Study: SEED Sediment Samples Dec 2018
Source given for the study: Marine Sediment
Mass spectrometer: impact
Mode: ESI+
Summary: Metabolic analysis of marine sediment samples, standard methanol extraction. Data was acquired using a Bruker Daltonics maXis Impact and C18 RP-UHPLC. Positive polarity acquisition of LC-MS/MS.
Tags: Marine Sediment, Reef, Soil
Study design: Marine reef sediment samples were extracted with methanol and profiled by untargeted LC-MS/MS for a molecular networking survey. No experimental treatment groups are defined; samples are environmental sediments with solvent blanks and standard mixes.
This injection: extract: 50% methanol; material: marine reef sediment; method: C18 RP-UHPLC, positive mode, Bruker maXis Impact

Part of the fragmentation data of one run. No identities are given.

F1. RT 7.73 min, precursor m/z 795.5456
795.5452[100.0];185.1604[1.0];140.0692[0.9]

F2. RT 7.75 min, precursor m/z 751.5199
751.5187[100.0]

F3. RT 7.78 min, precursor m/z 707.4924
707.4924[100.0]

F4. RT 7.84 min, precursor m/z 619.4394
619.4392[100.0];559.0166[0.5];558.0173[5.6];541.0135[1.6];540.0049[17.2];
478.9883[0.7];477.9888[6.4];475.9956[3.9];457.9811[0.9];455.9866[3.7];
415.9742[2.3];413.9763[3.0];395.9674[0.6];393.9704[3.9];371.9669[0.6];
353.9552[0.8];352.9455[0.6];351.9591[1.7];349.9665[0.6];333.9482[0.8];
331.9528[2.2];291.9363[0.7];290.9252[0.8];289.9425[1.4];287.9458[0.8];
274.9323[0.5];269.9356[0.6];125.9907[0.7]

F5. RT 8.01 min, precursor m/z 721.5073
721.5105[100.0];664.5049[3.4];254.8222[3.3];157.1326[7.3]

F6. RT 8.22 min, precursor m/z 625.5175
623.0316[28.8];622.0290[100.0];558.0167[4.2];541.0089[2.5];540.0059[13.4];
477.9895[5.6];475.9935[2.9];455.9860[2.7];415.9716[2.6];393.9709[3.1]

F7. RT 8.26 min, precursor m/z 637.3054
637.3043[31.0];583.2480[6.0];582.2446[33.9];581.2422[100.0];526.1831[11.8];
525.1800[41.0];469.1185[9.5];394.0894[6.3];393.0848[35.7];338.0273[4.1];
337.0229[34.0];295.1081[3.0];239.0452[5.5];147.1147[8.2]

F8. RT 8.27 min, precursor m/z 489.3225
489.3207[100.0];487.3549[5.6];140.0656[7.2]

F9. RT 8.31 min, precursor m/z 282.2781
282.2780[100.0];265.2478[6.4];200.2010[7.6];163.1464[5.8];156.1361[6.2];
149.1332[5.8];135.1161[14.3];128.1045[5.8];125.0974[6.4];123.1177[6.9];
116.1099[5.9];111.0794[8.5];109.1006[7.8];102.0904[13.4];100.0754[7.7];
97.1004[18.7];95.0845[21.5];93.0709[10.8];88.0766[13.7];83.0857[18.6];
69.0697[19.6]

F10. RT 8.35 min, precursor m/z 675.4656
675.4653[100.0];673.4401[4.5]

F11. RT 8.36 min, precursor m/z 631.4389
631.4398[100.0];335.2396[0.6];334.2296[0.6];284.2654[0.6];283.2711[0.6];
250.1345[0.7];220.1347[0.7]

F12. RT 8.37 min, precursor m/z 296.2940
296.2942[66.6];279.2703[27.1];261.2553[29.1];254.2815[37.1];177.1633[15.5];
170.1540[13.3];167.1421[21.5];163.1469[27.9];156.1379[13.2];153.1276[20.7];
149.1315[55.9];142.1570[17.4];142.1204[19.0];139.1105[27.9];135.1156[84.7];
128.1065[46.2];125.0949[25.4];123.1153[22.4];121.0995[59.0];114.0893[48.8];
111.1140[30.3];111.0790[44.4];109.0996[27.3];107.0843[81.3];100.1096[13.7];
100.0748[69.8];97.1003[63.7];97.0634[38.7];95.0849[59.7];93.0686[56.3];
86.0580[23.5];83.0846[100.0];81.0697[27.5];79.0535[23.8];69.0695[56.8];
67.0554[14.0]

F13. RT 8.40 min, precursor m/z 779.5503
779.5510[100.0];776.5998[0.8];309.2781[1.7]

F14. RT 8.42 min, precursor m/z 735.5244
735.5233[100.0];309.2781[1.0]

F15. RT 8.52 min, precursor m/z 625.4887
623.0316[26.9];622.0284[100.0];558.0170[4.7];541.0092[2.7];540.0071[16.1];
477.9882[5.9];475.9940[2.8];455.9860[2.9];413.9753[2.3];393.9702[3.3];
331.9522[2.3]

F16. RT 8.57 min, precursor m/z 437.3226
437.3222[100.0];435.3069[13.8]

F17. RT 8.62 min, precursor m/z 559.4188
559.5108[4.4];559.4189[100.0];559.1301[21.8]

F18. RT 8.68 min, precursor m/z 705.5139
705.5142[100.0]

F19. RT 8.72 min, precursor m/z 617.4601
617.4600[100.0];614.4782[2.1];558.0167[26.8];540.0068[70.1];520.0017[2.1];
496.0007[2.2];478.9756[2.2];477.9890[30.9];475.9941[13.7];457.9820[5.3];
455.9875[16.4];416.9586[2.2];415.9729[12.4];413.9767[11.4];411.9843[2.4];
395.9610[2.9];393.9718[17.2];391.9767[2.4];373.9652[3.8];371.9709[2.4];
353.9538[3.9];352.9436[2.1];351.9573[7.2];333.9486[3.0];331.9516[8.5];
329.9557[2.8];311.9494[3.1];309.9486[2.7];291.9394[3.8];290.9242[4.9];
289.9430[5.3];269.9377[4.3];267.9427[2.2];245.9372[2.1];168.0004[2.3];
125.9916[3.8]

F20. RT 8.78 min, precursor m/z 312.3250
312.3246[100.0];310.3019[3.8];276.2729[2.8];275.2785[4.0];268.3016[3.5];
200.8583[2.7];197.0405[3.2];164.1505[2.9];149.1308[7.1];139.1077[3.2];
135.1174[10.7];121.1009[5.6];116.1071[2.9];111.0798[6.4];102.0895[6.0];
100.0752[6.2];97.0997[6.5];95.0831[5.4];93.0695[6.0];86.0587[3.3];
83.0855[5.9];81.0692[5.3]

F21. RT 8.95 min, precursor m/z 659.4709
659.4699[100.0];354.0862[1.6]

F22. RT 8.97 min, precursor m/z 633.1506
633.1501[100.0];631.4810[2.1];431.0907[1.1];373.1003[2.5];361.0167[1.3];
358.0735[4.2];357.0655[8.1];356.0750[4.0];355.0670[4.2];343.0157[1.5];
301.0553[1.5];299.0638[2.5];286.0087[1.2];285.0072[1.4];283.0491[2.3];
269.0017[2.2];266.9919[1.3];226.0494[1.1];225.0593[2.0];224.0646[3.0];
223.0593[4.2];220.1319[1.4];74.0463[2.1]

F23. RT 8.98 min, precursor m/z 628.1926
626.0443[3.6];625.0337[10.3];430.0954[5.8];429.0899[9.9];373.0991[5.8];
372.0983[10.2];371.1015[20.3];361.0241[4.3];360.0268[7.1];359.0277[21.2];
358.0692[4.3];357.0693[35.3];356.0703[39.2];355.0687[100.0];342.0156[5.7];
341.0167[12.7];301.0607[4.7];300.0620[12.4];299.0623[23.3];297.0826[8.5];
285.0072[32.7];283.0468[3.3];282.0494[7.3];281.0526[20.6];268.0035[4.1];
266.9975[29.6];226.0407[5.6];225.0452[13.6];224.0654[4.2];223.0626[50.8];
220.1305[4.1];207.0347[7.3];167.0528[7.7];149.0434[10.1];147.0675[3.6];
73.0453[12.0]

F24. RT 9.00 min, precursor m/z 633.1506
633.1495[100.0];631.4669[11.0];373.0941[4.8];361.0299[3.6];358.0656[3.8];
357.0676[12.0];336.2497[4.1];334.2327[5.9];299.0648[4.3];281.0497[6.3];
268.9932[3.4];236.1248[10.1];224.0610[3.3];220.1326[4.3];215.1244[4.7];
206.1107[3.6];194.1156[3.3]

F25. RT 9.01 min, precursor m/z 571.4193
571.4214[100.0];569.5706[5.7];568.5662[12.7];312.3218[4.1];312.2970[4.1];
311.2913[12.9];284.2957[10.4];283.2640[7.2];80.9492[4.5]

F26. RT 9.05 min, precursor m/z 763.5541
763.5561[100.0];155.1232[1.6]

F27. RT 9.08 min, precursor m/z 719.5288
719.5282[100.0];284.8126[1.1];184.8904[0.8];140.0675[0.7]

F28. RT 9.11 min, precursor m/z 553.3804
553.3804[100.0];551.6319[16.5];550.6295[50.6];184.8852[10.4];140.0718[6.1]

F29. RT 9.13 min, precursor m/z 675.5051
675.5049[100.0];284.8120[4.7]

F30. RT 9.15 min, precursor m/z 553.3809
553.3829[100.0];551.6349[44.0];550.6262[64.1];346.7906[5.6];184.8872[11.1]
